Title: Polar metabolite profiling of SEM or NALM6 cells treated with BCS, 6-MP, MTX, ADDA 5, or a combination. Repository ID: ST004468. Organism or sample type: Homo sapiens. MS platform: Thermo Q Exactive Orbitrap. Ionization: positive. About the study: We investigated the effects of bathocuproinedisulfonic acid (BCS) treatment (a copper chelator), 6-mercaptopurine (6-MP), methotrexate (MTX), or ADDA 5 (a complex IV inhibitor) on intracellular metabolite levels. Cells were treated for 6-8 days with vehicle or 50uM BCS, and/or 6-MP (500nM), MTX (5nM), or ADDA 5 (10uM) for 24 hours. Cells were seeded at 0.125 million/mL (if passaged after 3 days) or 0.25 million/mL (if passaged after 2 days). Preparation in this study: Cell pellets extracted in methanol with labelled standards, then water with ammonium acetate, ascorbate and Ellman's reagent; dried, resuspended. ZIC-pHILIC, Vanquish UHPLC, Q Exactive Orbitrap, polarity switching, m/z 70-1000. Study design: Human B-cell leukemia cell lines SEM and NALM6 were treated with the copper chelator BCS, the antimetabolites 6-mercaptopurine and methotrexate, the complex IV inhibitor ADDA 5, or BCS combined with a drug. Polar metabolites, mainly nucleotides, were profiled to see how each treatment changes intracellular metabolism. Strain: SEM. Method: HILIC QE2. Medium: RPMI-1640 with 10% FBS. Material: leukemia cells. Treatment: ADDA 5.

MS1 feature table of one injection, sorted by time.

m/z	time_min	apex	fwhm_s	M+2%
838.627	2.63	4.5e5	7	-
341.117	2.63	4.2e5	10	-
141.114	2.63	4.0e5	9	-
168.096	2.63	4.0e5	49	-
150.079	2.63	3.6e5	21	-
663.453	2.63	3.3e5	4	-
193.078	2.63	3.2e5	13	-
236.103	2.63	3.1e5	13	-
238.130	2.63	3.1e5	16	-
151.050	2.63	3.0e5	38	-
720.587	2.63	3.0e5	4	-
194.093	2.63	3.0e5	9	-
238.119	2.63	3.0e5	16	-
226.130	2.63	2.8e5	13	-
157.108	2.63	2.8e5	15	-
450.096	2.63	2.6e5	15	-
138.091	2.63	2.6e5	10	-
478.091	2.63	2.5e5	22	-
234.135	2.63	2.5e5	24	-
172.108	2.63	2.5e5	12	-
212.114	2.63	2.5e5	22	-
352.113	2.63	2.3e5	22	-
166.117	2.63	2.3e5	16	-
192.077	2.63	2.2e5	24	-
169.072	2.63	2.2e5	24	-
233.151	2.68	6.0e5	9	-
245.151	2.68	3.4e5	34	-
88.022	2.68	2.5e5	12	-
146.092	2.71	1.9e5	21	-
99.079	2.73	1.7e6	10	-
119.082	2.73	1.3e6	13	-
124.124	2.73	3.0e5	16	-
89.060	2.73	1.5e5	10	-
229.070	2.76	1.2e6	15	-
99.068	2.76	5.4e5	9	-
97.063	2.76	5.1e5	24	-
298.096	2.76	3.3e5	19	-
227.103	2.76	3.1e5	27	-
115.050	2.78	1.5e6	12	-
107.060	2.78	1.5e6	10	-
186.076	2.78	1.4e6	19	-
101.035	2.78	1.4e6	12	-
124.083	2.78	1.3e6	47	-
225.087	2.78	1.3e6	12	-
100.087	2.78	1.3e6	12	-
768.551	2.78	9.5e5	7	-
796.619	2.78	9.1e5	9	-
99.092	2.78	8.7e5	19	-
746.568	2.78	8.4e5	9	-
759.571	2.78	8.2e5	9	-
586.123	2.78	7.8e5	9	-
189.114	2.78	7.4e5	28	-
120.068	2.78	7.2e5	9	-
768.587	2.78	6.7e5	7	-
86.084	2.78	6.5e5	16	-
283.092	2.78	6.3e5	10	-
102.074	2.78	6.3e5	18	-
96.068	2.78	5.8e5	10	-
299.087	2.78	5.1e5	12	-
278.113	2.78	4.6e5	19	-
98.075	2.78	4.3e5	10	-
233.092	2.78	3.6e5	19	-
332.331	2.78	3.3e5	21	-
295.057	2.78	3.2e5	10	-
154.990	2.78	3.0e5	9	-
110.024	2.78	2.6e5	12	-
105.045	2.78	2.5e5	19	-
330.054	2.78	2.2e5	12	-
287.123	2.78	2.1e5	22	-
285.094	2.78	2.0e5	10	-
766.572	2.78	1.9e5	9	-
207.076	2.78	1.9e5	7	-
199.108	2.78	1.9e5	18	-
118.065	2.78	1.8e5	10	-
140.034	2.78	1.6e5	7	-
245.114	2.78	1.6e5	16	-
209.092	2.78	1.5e5	9	-
227.066	2.81	1.6e6	28	-
213.087	2.81	1.5e6	18	-
212.055	2.81	1.3e6	27	-
170.045	2.81	1.2e6	16	-
188.055	2.81	1.0e6	15	-
347.080	2.81	6.6e5	19	-
130.086	2.81	3.9e5	15	-
104.071	2.81	2.9e5	22	-
357.129	2.81	2.9e5	21	-
198.095	2.81	2.8e5	16	-
135.080	2.81	2.3e5	76	-
269.076	2.81	2.1e5	34	-
152.034	2.81	1.8e5	40	-
281.076	2.83	2.1e5	7	-
180.066	2.83	1.8e5	13	-
136.112	2.83	1.7e5	84	-
133.079	2.86	1.5e5	13	-
102.055	2.88	1.1e6	4	-
244.191	2.88	5.3e5	13	-
100.112	2.88	4.7e5	34	-
210.087	2.91	2.1e5	27	-
380.167	2.91	1.8e5	10	-
223.119	2.91	1.8e5	27	-
161.082	2.93	1.7e6	107	-
231.135	2.93	7.3e5	7	-
229.119	2.93	4.6e5	12	-
247.130	2.93	4.6e5	15	-
96.044	2.93	4.1e5	10	-
213.160	2.93	2.3e5	10	-
261.145	2.93	2.1e5	12	-
167.112	2.93	1.8e5	24	-
72.044	2.93	1.7e5	15	-
219.124	2.93	1.6e5	10	-
203.112	2.93	1.6e5	18	-
154.061	2.96	3.2e5	27	-
118.050	2.96	2.2e5	12	-
233.114	2.96	2.0e5	19	-
166.117	2.96	2.0e5	31	-
174.090	2.96	1.6e5	21	-
758.567	2.98	1.5e6	6	-
304.299	2.98	1.5e6	22	-
808.583	2.98	1.4e6	6	-
417.020	2.98	1.3e6	6	-
703.573	2.98	1.3e6	6	-
782.568	2.98	1.0e6	6	-
734.568	2.98	9.6e5	6	-
165.066	2.98	9.6e5	7	-
746.604	2.98	9.5e5	6	-
796.619	2.98	9.2e5	6	-
268.129	2.98	7.7e5	21	-
196.061	2.98	5.8e5	21	-
524.097	2.98	5.6e5	6	-
211.071	2.98	4.3e5	43	-
184.074	2.98	4.2e5	22	-
355.063	2.98	3.5e5	12	-
278.074	2.98	3.4e5	15	-
371.108	2.98	3.4e5	46	-
460.203	2.98	3.0e5	21	-
166.050	2.98	2.9e5	9	-
211.119	2.98	2.1e5	12	-
190.061	2.98	2.0e5	15	-
126.074	2.98	2.0e5	27	-
100.076	2.98	2.0e5	21	-
97.040	2.98	1.5e5	9	-
99.079	3.01	1.2e6	9	-
166.090	3.01	2.8e5	15	-
120.048	3.06	3.5e5	16	-
80.021	3.06	3.2e5	18	-
125.093	3.06	2.3e5	40	-
139.074	3.08	1.3e6	12	-
98.048	3.08	8.1e5	18	-
100.063	3.11	1.7e6	12	-
124.082	3.11	1.5e6	33	-
112.051	3.11	1.4e6	12	-
107.060	3.11	1.2e6	12	-
82.053	3.11	1.1e6	15	-
99.068	3.11	5.1e5	12	-
96.068	3.11	4.5e5	16	-
108.056	3.11	4.0e5	25	-
129.075	3.11	1.9e5	10	-
196.119	3.13	1.5e6	90	-
181.108	3.13	1.5e6	54	-
119.082	3.13	1.2e6	12	-
197.103	3.13	1.0e6	88	-
271.092	3.13	9.8e5	18	-
200.055	3.13	9.2e5	19	-
180.113	3.13	8.7e5	21	-
162.103	3.13	8.3e5	22	-
86.084	3.13	6.3e5	18	-
341.043	3.13	5.0e5	21	-
207.124	3.13	4.1e5	49	-
131.060	3.13	3.9e5	40	-
228.098	3.13	3.4e5	16	-
113.107	3.13	3.0e5	80	-
194.045	3.13	2.7e5	25	-
253.082	3.13	2.6e5	28	-
82.065	3.13	2.3e5	9	-
148.063	3.13	1.8e5	30	-
238.119	3.13	1.6e5	12	-
177.114	3.15	8.4e5	53	-
206.104	3.15	7.9e5	54	-
164.093	3.15	7.6e5	56	-
233.151	3.15	6.2e5	6	-
217.120	3.15	5.4e5	7	-
222.135	3.15	5.1e5	7	-
73.076	3.15	5.1e5	10	-
179.129	3.15	5.0e5	7	-
219.135	3.15	4.5e5	9	-
243.135	3.15	4.2e5	18	-
152.118	3.15	4.0e5	33	-
135.067	3.15	3.9e5	7	-
155.129	3.15	3.5e5	56	-
235.130	3.15	3.5e5	7	-
216.124	3.15	2.8e5	15	-
218.140	3.15	2.8e5	13	-
437.166	3.15	1.5e5	13	-
151.062	3.15	1.5e5	50	-
248.114	3.15	1.5e5	18	-
114.055	3.18	4.3e5	9	-
170.118	3.18	3.8e5	19	-
132.066	3.18	1.9e5	16	-
118.086	3.20	1.7e6	13	-
141.066	3.20	1.5e6	16	-
787.602	3.20	1.5e6	7	-
86.079	3.20	1.4e6	15	-
192.087	3.20	8.6e5	12	-
297.108	3.20	8.6e5	18	-
796.619	3.20	6.7e5	13	-
547.059	3.20	6.4e5	16	-
240.080	3.20	5.4e5	21	-
423.150	3.20	5.0e5	41	-
257.113	3.20	4.3e5	12	-
166.091	3.20	4.0e5	28	-
418.070	3.20	3.6e5	19	-
351.166	3.20	3.1e5	15	-
774.598	3.20	2.8e5	9	-
294.108	3.20	2.7e5	24	-
150.055	3.20	2.4e5	12	-
135.080	3.20	2.4e5	56	-
86.073	3.20	2.2e5	18	-
308.124	3.20	2.1e5	10	-
142.123	3.20	2.1e5	21	-
309.108	3.20	2.0e5	19	-
289.103	3.20	1.6e5	19	-
266.113	3.23	5.6e5	28	-
216.087	3.23	4.0e5	13	-
224.103	3.23	3.5e5	27	-
172.060	3.23	2.5e5	18	-
280.129	3.23	2.4e5	34	-
124.040	3.23	2.0e5	64	-
298.140	3.23	2.0e5	19	-
76.039	3.25	1.4e6	18	-
396.085	3.25	9.8e5	16	-
327.118	3.25	6.3e5	30	-
140.071	3.25	6.0e5	16	-
196.108	3.25	5.7e5	31	-
280.136	3.25	4.9e5	41	-
184.084	3.25	4.1e5	28	-
98.068	3.25	3.9e5	43	-
253.104	3.25	3.1e5	57	-
324.064	3.25	3.0e5	15	-
239.103	3.25	2.4e5	22	-
284.124	3.25	2.3e5	46	-
378.075	3.25	2.2e5	27	-
150.128	3.25	1.7e5	21	-
124.083	3.28	1.7e6	27	-
72.068	3.28	6.3e5	10	-
99.068	3.28	5.0e5	16	-
167.112	3.30	1.5e5	12	-
232.081	3.33	1.7e6	21	-
80.049	3.33	2.9e5	76	-
179.027	3.33	2.6e5	15	-
414.114	3.33	2.3e5	18	-
185.083	3.35	3.0e5	15	-
221.103	3.35	2.1e5	16	-
112.095	3.35	2.1e5	49	-
126.055	3.38	6.0e5	22	-
329.097	3.40	8.6e5	18	-
289.091	3.40	7.4e5	15	-
311.087	3.40	4.5e5	28	-
482.905	3.40	4.2e5	47	-
98.075	3.40	4.0e5	25	-
172.072	3.40	3.6e5	44	-
192.113	3.40	2.5e5	25	-
86.072	3.40	2.4e5	15	-
157.170	3.40	2.4e5	28	-
82.048	3.40	2.4e5	30	-
139.988	3.40	2.4e5	31	-
159.067	3.40	2.1e5	44	-
316.066	3.40	2.1e5	10	-
326.134	3.40	1.9e5	19	-
352.114	3.40	1.8e5	15	-
296.131	3.43	4.7e5	13	-
198.088	3.43	2.3e5	19	-
113.082	3.43	1.9e5	18	-
124.083	3.45	1.4e6	18	-
139.087	3.45	1.2e6	19	-
288.071	3.45	9.9e5	19	-
193.078	3.45	8.2e5	15	-
594.041	3.45	8.2e5	13	-
269.113	3.45	6.8e5	24	-
443.093	3.45	6.8e5	24	-
207.074	3.45	6.2e5	12	-
119.060	3.45	5.3e5	7	-
152.071	3.45	5.1e5	22	-
142.050	3.45	4.9e5	23	-
222.098	3.45	3.8e5	41	-
343.130	3.45	3.4e5	9	-
878.876	3.45	3.4e5	22	-
411.096	3.45	2.7e5	29	-
244.081	3.45	2.6e5	16	-
242.114	3.45	2.4e5	28	-
162.090	3.45	1.9e5	13	-
275.125	3.45	1.7e5	15	-
160.087	3.45	1.5e5	15	-
126.066	3.47	1.6e6	44	-
154.098	3.47	1.4e6	78	-
124.051	3.47	1.2e6	28	-
152.082	3.47	1.1e6	54	-
114.066	3.47	1.0e6	68	-
120.068	3.47	9.3e5	10	-
306.081	3.47	9.2e5	20	-
99.092	3.47	8.7e5	18	-
180.124	3.47	5.7e5	40	-
129.066	3.47	5.4e5	38	-
156.113	3.47	4.3e5	38	-
169.061	3.47	4.3e5	18	-
224.114	3.47	4.0e5	42	-
234.134	3.47	3.4e5	35	-
143.101	3.47	3.2e5	40	-
200.103	3.47	3.2e5	35	-
141.114	3.47	3.1e5	13	-
238.130	3.47	3.0e5	28	-
491.104	3.47	2.6e5	39	-
382.070	3.47	2.6e5	42	-
211.089	3.47	2.2e5	15	-
160.108	3.47	2.2e5	28	-
86.073	3.47	2.2e5	16	-
453.161	3.47	2.1e5	26	-
250.130	3.47	2.0e5	18	-
354.129	3.47	1.8e5	15	-
252.109	3.47	1.8e5	12	-
240.109	3.47	1.7e5	15	-
152.034	3.47	1.6e5	16	-
286.140	3.47	1.5e5	16	-
150.103	3.50	1.3e6	42	-
73.076	3.50	1.1e6	10	-
204.124	3.50	1.1e6	19	-
208.119	3.50	1.1e6	38	-
231.135	3.50	1.0e6	6	-
194.140	3.50	9.2e5	17	-
148.087	3.50	7.3e5	162	-
134.071	3.50	7.0e5	28	-
123.075	3.50	6.8e5	46	-
114.103	3.50	6.4e5	20	-
175.098	3.50	6.3e5	45	-
116.082	3.50	6.2e5	36	-
233.151	3.50	6.1e5	16	-
195.088	3.50	6.1e5	20	-
249.146	3.50	5.3e5	16	-
199.119	3.50	5.2e5	33	-
210.135	3.50	5.2e5	16	-
185.103	3.50	4.8e5	9	-
247.130	3.50	4.6e5	16	-
111.079	3.50	4.1e5	17	-
236.114	3.50	3.9e5	28	-
169.072	3.50	3.8e5	57	-
159.077	3.50	3.8e5	61	-
233.114	3.50	3.7e5	22	-
181.072	3.50	3.4e5	29	-
211.119	3.50	3.3e5	38	-
101.107	3.50	3.3e5	25	-
226.130	3.50	2.9e5	22	-
212.114	3.50	2.9e5	34	-
261.146	3.50	2.7e5	13	-
245.151	3.50	2.6e5	15	-
146.093	3.50	2.5e5	25	-
263.125	3.50	2.5e5	31	-
208.156	3.50	2.5e5	41	-
205.120	3.50	2.5e5	72	-
154.117	3.50	2.3e5	88	-
256.130	3.50	2.3e5	54	-
116.071	3.50	2.1e5	31	-
133.062	3.50	2.1e5	50	-
225.098	3.50	2.0e5	21	-
265.141	3.50	1.8e5	35	-
224.151	3.50	1.8e5	23	-
199.083	3.50	1.8e5	26	-
89.035	3.50	1.7e5	16	-
173.092	3.50	1.6e5	18	-
160.072	3.50	1.5e5	26	-
232.154	3.52	1.7e6	22	-
184.061	3.52	7.2e5	20	-
186.089	3.52	5.2e5	16	-
239.175	3.52	3.8e5	10	-
144.066	3.52	3.8e5	28	-
132.077	3.52	2.0e5	10	-
285.108	3.52	2.0e5	105	-
235.069	3.52	1.8e5	12	-
202.071	3.55	9.1e5	35	-
206.066	3.55	2.1e5	19	-
218.140	3.55	2.0e5	22	-
196.156	3.55	1.8e5	10	-
117.066	3.57	1.2e6	16	-
102.066	3.57	1.1e6	22	-
89.071	3.57	6.5e5	22	-
123.067	3.57	6.2e5	65	-
129.102	3.57	4.8e5	16	-
185.103	3.57	4.4e5	25	-
130.061	3.57	4.2e5	52	-
145.097	3.57	4.0e5	54	-
223.119	3.57	2.9e5	18	-
100.076	3.57	2.9e5	34	-
91.050	3.57	2.4e5	16	-
211.083	3.57	2.0e5	12	-
173.104	3.57	1.9e5	13	-
184.072	3.57	1.9e5	9	-
113.075	3.57	1.9e5	13	-
215.114	3.57	1.7e5	15	-
227.114	3.57	1.7e5	18	-
198.099	3.57	1.4e5	17	-
156.077	3.60	1.7e6	48	-
155.093	3.60	1.4e6	44	-
